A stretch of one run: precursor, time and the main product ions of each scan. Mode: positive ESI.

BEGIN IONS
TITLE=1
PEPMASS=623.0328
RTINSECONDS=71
250.9212 54
266.9930 75
283.1153 55
332.9418 63
419.0344 54
455.9849 62
475.9948 58
534.7713 76
540.0043 100
541.0089 57
END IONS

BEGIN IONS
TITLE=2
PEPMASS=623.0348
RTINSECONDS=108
169.0542 47
226.9444 58
331.2107 52
332.9313 47
396.9220 46
415.9753 46
455.9825 63
540.0075 100
558.0093 46
623.0275 100
END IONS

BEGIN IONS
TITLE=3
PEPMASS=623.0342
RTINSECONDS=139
145.9906 51
217.0647 40
311.9672 47
312.9299 38
316.9868 49
331.9550 39
503.8811 45
539.9962 100
558.0190 67
623.0278 87
END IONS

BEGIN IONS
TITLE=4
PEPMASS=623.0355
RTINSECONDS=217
294.0760 52
309.1854 46
319.1489 52
332.1624 44
367.1010 50
380.8545 46
407.1045 47
540.0035 100
540.0376 46
569.1387 46
END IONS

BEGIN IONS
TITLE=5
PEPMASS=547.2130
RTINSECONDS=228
133.1075 14
234.2944 12
239.1233 11
263.0967 12
273.1243 13
283.0517 13
283.1855 17
333.1704 13
339.1803 17
547.2150 100
END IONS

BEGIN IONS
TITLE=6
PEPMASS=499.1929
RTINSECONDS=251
100.1061 17
125.0620 15
151.0410 48
196.9732 18
229.0723 15
233.0796 36
249.1391 14
289.1034 15
289.1398 29
499.1921 100
END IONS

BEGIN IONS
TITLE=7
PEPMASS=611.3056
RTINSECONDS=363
164.9316 19
211.0934 17
214.1242 20
227.1422 24
239.1544 19
315.9155 17
423.1959 20
437.2126 26
529.3221 18
611.3016 100
END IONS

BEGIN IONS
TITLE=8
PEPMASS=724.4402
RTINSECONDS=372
101.0632 9
114.0589 9
148.1192 8
270.8464 9
293.2080 8
370.0861 8
373.3052 8
437.1937 100
438.1923 43
439.1990 11
END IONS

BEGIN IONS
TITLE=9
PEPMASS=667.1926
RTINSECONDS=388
127.0796 8
146.0987 12
151.0044 8
167.8571 10
206.1300 9
337.1083 36
353.0756 100
354.0801 13
358.2470 8
392.1051 8
END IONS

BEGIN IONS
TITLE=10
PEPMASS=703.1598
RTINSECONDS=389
116.0737 14
249.0483 16
337.1044 19
389.0497 19
391.0445 24
391.2012 12
407.0583 100
408.0561 29
409.0563 41
417.0839 15
END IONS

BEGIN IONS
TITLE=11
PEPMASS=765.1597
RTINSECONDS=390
149.0932 14
201.1125 14
329.0057 18
337.1088 45
433.0252 15
451.0486 100
451.2986 15
452.0446 36
469.0556 83
470.0550 35
END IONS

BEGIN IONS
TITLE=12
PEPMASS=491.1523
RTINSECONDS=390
105.0381 10
149.0638 15
154.9454 6
334.0956 100
334.6557 5
335.0986 11
337.1073 13
413.8264 6
451.0410 6
475.1069 6
END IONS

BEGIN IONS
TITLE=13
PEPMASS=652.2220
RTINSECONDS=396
155.0987 10
190.1345 10
335.1534 13
337.1042 100
337.2465 11
338.1076 36
353.1686 10
419.0181 11
457.2082 10
596.4079 11
END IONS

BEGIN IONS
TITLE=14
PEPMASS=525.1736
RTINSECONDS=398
113.0802 10
130.0433 10
198.0013 10
267.1167 9
276.1156 9
325.1216 9
350.0476 9
353.1823 10
422.8072 11
525.1708 100
END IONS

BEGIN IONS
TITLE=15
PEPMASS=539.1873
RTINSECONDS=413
53.0591 9
80.0592 10
98.0742 7
106.0774 8
233.1064 7
234.9614 7
322.1927 7
337.2759 7
492.3024 7
539.1871 100
END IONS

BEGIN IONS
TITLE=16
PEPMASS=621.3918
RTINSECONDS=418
133.0883 100
165.0931 64
188.1060 44
191.7718 49
232.1272 79
336.2145 57
338.2707 49
349.2311 45
562.3359 42
619.3456 49
END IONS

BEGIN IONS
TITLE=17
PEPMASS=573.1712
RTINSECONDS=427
77.0486 7
97.0317 5
133.0938 6
233.0804 14
286.1370 5
293.1770 5
303.2169 6
347.1748 5
480.6577 5
573.1736 100
END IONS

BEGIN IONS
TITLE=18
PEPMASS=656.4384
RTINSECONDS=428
89.0630 23
133.0890 43
175.1059 27
210.1182 20
247.2023 23
254.1384 23
289.2117 30
291.2332 100
292.2350 38
333.2323 24
END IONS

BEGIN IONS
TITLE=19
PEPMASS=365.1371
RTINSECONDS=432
105.0339 9
155.0915 9
163.0773 10
169.1137 11
197.9762 10
223.1219 10
243.1010 9
244.1043 9
363.1514 9
365.1351 100
END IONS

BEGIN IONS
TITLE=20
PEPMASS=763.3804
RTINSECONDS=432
100.0486 7
116.0652 6
146.9856 9
328.9105 7
365.1376 25
366.1385 9
385.2162 7
403.1442 8
421.2307 100
422.2348 38
END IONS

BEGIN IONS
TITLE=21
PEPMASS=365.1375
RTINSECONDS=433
91.0628 6
105.0382 10
107.0891 6
151.1584 5
187.0311 5
229.1538 5
243.1063 8
267.0290 5
325.2220 5
365.1360 100
END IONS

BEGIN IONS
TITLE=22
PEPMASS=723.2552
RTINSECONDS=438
156.1478 13
174.1342 13
195.0949 14
238.8810 13
365.1393 24
366.1400 21
366.3289 14
381.1102 100
382.1105 25
391.1850 13
END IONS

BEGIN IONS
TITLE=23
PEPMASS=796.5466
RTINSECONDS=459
123.0874 25
197.0515 23
244.0981 24
245.1893 28
307.9707 25
450.2943 24
488.1040 24
676.4647 24
790.4592 27
796.5507 100
END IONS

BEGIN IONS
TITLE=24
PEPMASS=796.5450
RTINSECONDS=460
221.1280 22
230.0393 25
303.2760 22
395.1460 23
401.1550 21
408.3052 21
446.9429 21
473.2650 24
743.4357 25
796.5487 100
END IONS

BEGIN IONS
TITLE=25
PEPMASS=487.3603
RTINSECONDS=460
147.0590 13
161.1297 11
175.1166 13
225.1693 12
237.1819 12
249.1833 11
274.1835 12
340.2212 11
485.8143 11
487.3604 100
END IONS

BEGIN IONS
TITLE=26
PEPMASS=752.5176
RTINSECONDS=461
90.0697 16
109.1061 13
166.0875 12
177.1118 17
343.2270 17
349.2857 12
397.1994 13
423.2734 12
750.9341 13
752.5194 100
END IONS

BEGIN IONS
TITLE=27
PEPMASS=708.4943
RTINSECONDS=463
173.0943 15
193.9193 16
297.2379 16
315.9543 17
347.2611 17
385.1888 15
395.1222 15
397.6868 15
503.1452 16
708.4962 100
END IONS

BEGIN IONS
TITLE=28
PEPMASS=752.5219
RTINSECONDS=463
137.0999 28
139.0807 25
140.0764 23
176.0832 28
177.1081 29
333.2433 23
417.2282 24
707.5020 24
719.3845 24
752.5241 100
END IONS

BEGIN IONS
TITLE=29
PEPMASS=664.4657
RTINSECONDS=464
146.1876 12
175.1085 9
326.1760 9
335.1182 9
342.0640 9
351.2534 10
460.3804 9
484.4041 11
534.9647 10
664.4709 100
END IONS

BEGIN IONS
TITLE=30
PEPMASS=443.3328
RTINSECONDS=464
95.0914 17
109.1039 16
133.0961 15
191.1831 14
210.1217 16
309.2660 15
339.2276 14
400.2435 14
441.3082 13
443.3338 100
END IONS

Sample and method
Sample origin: Mus musculus
Mass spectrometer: maXis
Preparation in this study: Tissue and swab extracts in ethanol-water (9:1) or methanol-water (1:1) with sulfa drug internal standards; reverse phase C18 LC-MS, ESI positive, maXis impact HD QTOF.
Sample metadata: health: healthy; genotype: germ free; method: extraction ethanol-water (9:1); C18 positive ESI; extract: ethanol-water (9:1); sex: female
Title: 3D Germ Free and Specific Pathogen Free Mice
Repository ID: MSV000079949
